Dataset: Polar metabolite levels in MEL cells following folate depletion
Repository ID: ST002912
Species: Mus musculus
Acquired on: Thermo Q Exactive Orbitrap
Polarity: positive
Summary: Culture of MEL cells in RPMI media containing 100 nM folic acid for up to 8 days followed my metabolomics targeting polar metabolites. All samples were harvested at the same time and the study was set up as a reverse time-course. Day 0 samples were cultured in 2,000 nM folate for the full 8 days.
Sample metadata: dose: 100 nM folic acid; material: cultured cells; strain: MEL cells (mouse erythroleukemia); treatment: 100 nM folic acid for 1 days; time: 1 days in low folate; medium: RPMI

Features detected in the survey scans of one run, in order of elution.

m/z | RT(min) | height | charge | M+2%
323.146 | 7.68 | 6.1e4 | - | -
304.175 | 7.68 | 5.7e4 | - | -
262.165 | 7.68 | 5.6e4 | - | -
267.155 | 7.69 | 4.0e5 | - | -
404.148 | 7.71 | 2.1e5 | - | -
183.149 | 7.71 | 1.4e5 | - | -
150.112 | 7.71 | 9.6e4 | - | -
194.113 | 7.71 | 9.6e4 | - | -
260.053 | 7.71 | 9.4e4 | - | -
170.092 | 7.71 | 8.5e4 | - | -
316.284 | 7.71 | 7.5e4 | - | -
125.107 | 7.71 | 7.1e4 | - | -
432.387 | 7.71 | 6.3e4 | - | -
451.007 | 7.71 | 5.8e4 | - | -
146.081 | 7.75 | 1.2e5 | - | -
260.197 | 7.75 | 9.6e4 | - | -
237.196 | 7.75 | 9.5e4 | - | -
358.201 | 7.75 | 9.2e4 | - | -
259.238 | 7.75 | 8.8e4 | - | -
188.092 | 7.75 | 8.6e4 | - | -
103.956 | 7.75 | 8.1e4 | - | -
170.118 | 7.75 | 7.9e4 | - | -
116.107 | 7.75 | 7.3e4 | - | -
200.128 | 7.75 | 6.9e4 | - | -
471.105 | 7.75 | 6.8e4 | 1 | -
234.097 | 7.75 | 5.9e4 | - | -
436.342 | 7.79 | 2.0e5 | - | -
140.126 | 7.79 | 1.4e5 | - | -
189.087 | 7.79 | 9.2e4 | - | -
152.057 | 7.79 | 8.4e4 | - | -
464.373 | 7.79 | 7.9e4 | - | -
290.269 | 7.79 | 7.2e4 | - | -
331.161 | 7.79 | 5.7e4 | - | -
733.556 | 7.79 | 5.6e4 | - | -
214.180 | 7.83 | 1.9e5 | - | -
369.213 | 7.83 | 1.3e5 | - | -
460.269 | 7.83 | 9.0e4 | 1 | -
184.133 | 7.83 | 7.2e4 | - | -
254.175 | 7.83 | 7.0e4 | - | -
127.087 | 7.83 | 6.3e4 | - | -
160.181 | 7.83 | 6.2e4 | - | -
364.117 | 7.85 | 3.1e5 | 1 | -
104.071 | 7.87 | 6.7e5 | - | -
431.384 | 7.87 | 2.3e5 | - | -
139.050 | 7.87 | 1.9e5 | - | -
708.512 | 7.87 | 1.8e5 | - | -
217.154 | 7.87 | 1.4e5 | - | -
261.144 | 7.87 | 1.1e5 | - | -
116.126 | 7.87 | 8.6e4 | - | -
356.243 | 7.87 | 8.3e4 | - | -
160.097 | 7.87 | 8.0e4 | - | -
274.257 | 7.87 | 7.0e4 | - | -
238.180 | 7.87 | 6.9e4 | - | -
172.097 | 7.87 | 6.6e4 | - | -
180.102 | 7.87 | 6.2e4 | - | -
435.208 | 7.87 | 6.2e4 | - | -
570.457 | 7.87 | 6.1e4 | - | -
147.076 | 7.87 | 6.1e4 | - | -
235.128 | 7.91 | 1.9e5 | - | -
128.953 | 7.91 | 1.1e5 | - | -
112.050 | 7.91 | 5.8e4 | - | -
457.191 | 7.92 | 6.3e4 | - | -
146.980 | 7.94 | 4.9e5 | - | -
128.107 | 7.94 | 4.0e5 | - | -
224.059 | 7.94 | 2.9e5 | - | -
123.055 | 7.94 | 2.2e5 | - | -
417.209 | 7.94 | 2.0e5 | 1 | 5
168.138 | 7.94 | 1.6e5 | - | -
148.097 | 7.94 | 1.5e5 | - | -
416.554 | 7.94 | 1.1e5 | 2 | -
289.248 | 7.94 | 1.0e5 | - | -
149.013 | 7.94 | 9.2e4 | - | -
155.107 | 7.94 | 8.8e4 | - | -
162.105 | 7.94 | 8.8e4 | - | -
177.087 | 7.94 | 8.4e4 | - | -
251.981 | 7.94 | 8.0e4 | - | -
183.168 | 7.94 | 6.9e4 | - | -
128.071 | 7.94 | 6.8e4 | - | -
146.118 | 7.94 | 6.0e4 | - | -
136.022 | 7.94 | 5.9e4 | - | -
405.570 | 7.96 | 2.4e5 | 2 | -
229.199 | 7.98 | 1.3e5 | - | -
832.113 | 7.98 | 1.1e5 | - | -
186.149 | 7.98 | 1.0e5 | - | -
151.096 | 7.98 | 9.9e4 | - | -
229.093 | 7.98 | 7.0e4 | - | -
153.051 | 7.98 | 6.3e4 | - | -
90.014 | 7.98 | 5.8e4 | - | -
257.026 | 8.00 | 1.2e5 | - | -
359.204 | 8.00 | 6.3e4 | - | -
163.054 | 8.02 | 4.8e5 | - | -
404.130 | 8.02 | 2.6e5 | - | -
401.114 | 8.02 | 2.3e5 | 1 | -
218.113 | 8.02 | 1.2e5 | - | -
167.061 | 8.02 | 1.1e5 | - | -
205.090 | 8.02 | 1.1e5 | - | -
371.113 | 8.02 | 1.0e5 | - | -
253.129 | 8.02 | 6.6e4 | - | -
254.123 | 8.02 | 5.7e4 | - | -
366.133 | 8.06 | 7.2e5 | 1 | 4
274.187 | 8.06 | 1.1e5 | - | -
257.153 | 8.06 | 6.6e4 | - | -
350.101 | 8.06 | 6.3e4 | - | -
112.095 | 8.06 | 6.2e4 | - | -
385.128 | 8.08 | 6.6e5 | 1 | -
360.977 | 8.08 | 6.8e4 | - | -
170.129 | 8.10 | 7.9e5 | 1 | -
213.123 | 8.10 | 6.5e5 | - | -
89.035 | 8.10 | 3.3e5 | - | -
90.091 | 8.10 | 1.3e5 | - | -
316.114 | 8.10 | 7.7e4 | - | -
284.135 | 8.10 | 7.3e4 | - | -
161.038 | 8.10 | 7.2e4 | - | -
156.987 | 8.10 | 7.1e4 | - | -
129.102 | 8.10 | 5.5e4 | - | -
230.006 | 8.14 | 1.8e5 | - | -
362.086 | 8.14 | 1.7e5 | 1 | -
266.069 | 8.16 | 6.3e4 | - | -
198.089 | 8.18 | 5.8e5 | - | -
245.233 | 8.18 | 1.1e5 | - | -
264.108 | 8.18 | 7.3e4 | - | -
214.127 | 8.18 | 7.2e4 | - | -
951.378 | 8.18 | 5.5e4 | - | -
244.129 | 8.21 | 8.1e5 | 1 | -
147.022 | 8.21 | 2.0e5 | - | -
951.156 | 8.21 | 1.7e5 | - | -
249.108 | 8.21 | 1.3e5 | - | -
950.708 | 8.21 | 1.0e5 | - | -
355.234 | 8.21 | 8.8e4 | - | -
171.186 | 8.21 | 6.1e4 | - | -
82.014 | 8.21 | 5.9e4 | - | -
318.129 | 8.23 | 2.1e5 | - | -
951.264 | 8.25 | 5.8e4 | - | -
308.134 | 8.29 | 3.9e5 | 1 | -
950.822 | 8.29 | 1.7e5 | - | -
951.043 | 8.29 | 1.5e5 | - | -
950.934 | 8.29 | 1.4e5 | - | -
255.008 | 8.29 | 9.7e4 | - | -
306.115 | 8.29 | 9.3e4 | - | -
188.035 | 8.29 | 7.5e4 | - | -
218.077 | 8.29 | 7.2e4 | - | -
126.066 | 8.29 | 5.8e4 | - | -
172.067 | 8.33 | 4.5e5 | - | -
123.040 | 8.33 | 2.4e5 | - | -
236.150 | 8.33 | 1.7e5 | - | -
200.164 | 8.33 | 1.6e5 | - | -
139.018 | 8.33 | 1.5e5 | - | -
195.088 | 8.33 | 1.2e5 | - | -
324.216 | 8.33 | 1.1e5 | 1 | -
243.108 | 8.33 | 7.6e4 | - | -
162.998 | 8.33 | 6.5e4 | - | -
180.102 | 8.33 | 6.1e4 | - | -
218.987 | 8.33 | 5.6e4 | - | -
288.119 | 8.35 | 5.4e5 | 1 | 12
380.112 | 8.37 | 3.9e5 | 1 | -
279.118 | 8.37 | 3.9e5 | 1 | -
273.253 | 8.37 | 3.4e5 | - | -
158.154 | 8.37 | 2.6e5 | - | -
226.180 | 8.37 | 2.4e5 | - | -
230.027 | 8.37 | 2.3e5 | - | -
410.103 | 8.37 | 1.5e5 | - | -
252.144 | 8.37 | 1.3e5 | - | -
313.143 | 8.37 | 1.2e5 | - | -
291.640 | 8.37 | 1.1e5 | 2 | -
406.132 | 8.37 | 1.1e5 | - | -
224.113 | 8.37 | 1.0e5 | - | -
332.125 | 8.37 | 9.9e4 | - | -
231.145 | 8.37 | 8.5e4 | - | -
148.025 | 8.37 | 8.3e4 | - | -
576.410 | 8.37 | 7.2e4 | - | -
227.102 | 8.37 | 6.4e4 | - | -
322.124 | 8.37 | 5.9e4 | - | -
328.114 | 8.37 | 5.6e4 | - | -
402.094 | 8.39 | 1.5e5 | - | -
203.103 | 8.41 | 3.8e5 | - | -
247.129 | 8.41 | 9.6e4 | - | -
285.013 | 8.45 | 2.1e5 | - | -
425.169 | 8.45 | 1.6e5 | - | -
273.054 | 8.45 | 1.1e5 | - | -
221.113 | 8.45 | 1.0e5 | - | -
347.016 | 8.45 | 8.8e4 | - | -
168.077 | 8.45 | 8.2e4 | - | -
373.013 | 8.45 | 6.9e4 | - | -
291.021 | 8.46 | 2.9e5 | 1 | -
515.090 | 8.46 | 1.2e5 | - | -
537.072 | 8.46 | 8.6e4 | - | -
325.035 | 8.46 | 7.2e4 | - | -
173.021 | 8.48 | 5.9e5 | - | -
213.016 | 8.48 | 4.9e5 | - | -
574.094 | 8.48 | 4.6e5 | 1 | -
98.984 | 8.48 | 2.2e5 | - | -
230.042 | 8.48 | 2.0e5 | - | -
351.031 | 8.48 | 1.8e5 | - | -
164.995 | 8.48 | 1.2e5 | - | -
374.155 | 8.48 | 7.8e4 | - | -
285.004 | 8.48 | 6.2e4 | - | -
396.088 | 8.48 | 5.7e4 | - | -
136.062 | 8.52 | 3.4e5 | - | -
106.086 | 8.52 | 3.2e5 | - | -
339.264 | 8.52 | 2.6e5 | - | -
